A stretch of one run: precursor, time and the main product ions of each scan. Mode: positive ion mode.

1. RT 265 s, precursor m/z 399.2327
167.070 = 100%
234.943 = 100%
107.054 = 92%
366.245 = 88%
203.029 = 85%
233.077 = 83%
289.912 = 83%
361.200 = 83%
321.196 = 81%
379.081 = 81%

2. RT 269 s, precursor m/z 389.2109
389.213 = 100%
262.995 = 6%
315.804 = 5%
286.098 = 5%
229.086 = 4%
154.111 = 4%
369.221 = 4%
337.112 = 4%
359.183 = 4%
131.051 = 4%

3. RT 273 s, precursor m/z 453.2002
453.207 = 100%
451.264 = 77%
433.656 = 20%
335.181 = 19%
251.154 = 18%
131.089 = 18%
209.085 = 16%
145.107 = 16%
261.111 = 16%
273.876 = 16%

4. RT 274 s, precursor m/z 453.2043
451.263 = 100%
444.026 = 38%
123.043 = 25%
433.748 = 25%
151.043 = 24%
321.210 = 24%
391.107 = 23%
251.125 = 21%
305.167 = 21%
345.218 = 21%

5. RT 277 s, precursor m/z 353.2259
353.227 = 100%
351.216 = 37%
173.102 = 15%
320.953 = 15%
114.068 = 14%
344.102 = 12%
348.164 = 12%
265.201 = 12%
317.173 = 12%
337.280 = 12%

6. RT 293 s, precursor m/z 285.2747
226.218 = 100%
261.249 = 45%
199.092 = 44%
268.022 = 42%
187.807 = 41%
107.085 = 39%
186.938 = 37%
248.907 = 36%
117.089 = 35%
95.084 = 34%

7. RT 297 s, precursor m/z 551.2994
549.381 = 100%
351.194 = 42%
549.295 = 35%
441.145 = 31%
528.484 = 31%
510.966 = 31%
404.944 = 30%
211.056 = 28%
531.287 = 28%
497.656 = 27%

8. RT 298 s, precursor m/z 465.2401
465.243 = 100%
249.149 = 80%
363.208 = 60%
231.009 = 54%
415.251 = 54%
128.063 = 53%
149.099 = 52%
360.033 = 52%
233.129 = 51%
187.087 = 50%

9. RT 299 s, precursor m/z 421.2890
421.291 = 100%
419.280 = 56%
419.229 = 42%
406.227 = 30%
377.266 = 27%
288.247 = 26%
289.136 = 26%
419.337 = 25%
419.200 = 25%
185.891 = 24%

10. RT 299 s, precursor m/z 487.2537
469.245 = 100%
299.139 = 92%
266.129 = 81%
300.150 = 74%
473.249 = 65%
171.076 = 61%
261.117 = 61%
285.937 = 61%
244.125 = 55%
395.377 = 55%

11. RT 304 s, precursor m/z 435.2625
433.256 = 100%
417.240 = 33%
365.275 = 32%
303.255 = 31%
400.245 = 31%
277.167 = 31%
108.001 = 29%
395.061 = 29%
182.031 = 28%
345.966 = 28%

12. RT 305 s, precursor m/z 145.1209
145.123 = 100%
103.084 = 66%
131.961 = 45%
121.971 = 32%
103.949 = 30%
123.963 = 28%

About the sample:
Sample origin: Homo sapiens
MS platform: maXis
Preparation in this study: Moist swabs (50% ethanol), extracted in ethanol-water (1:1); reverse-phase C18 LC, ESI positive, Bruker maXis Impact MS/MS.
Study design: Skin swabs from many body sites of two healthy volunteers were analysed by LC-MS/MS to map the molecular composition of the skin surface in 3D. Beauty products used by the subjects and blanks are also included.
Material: skin swab
Clinical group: healthy
Extract: ethanol-water (1:1)
Method: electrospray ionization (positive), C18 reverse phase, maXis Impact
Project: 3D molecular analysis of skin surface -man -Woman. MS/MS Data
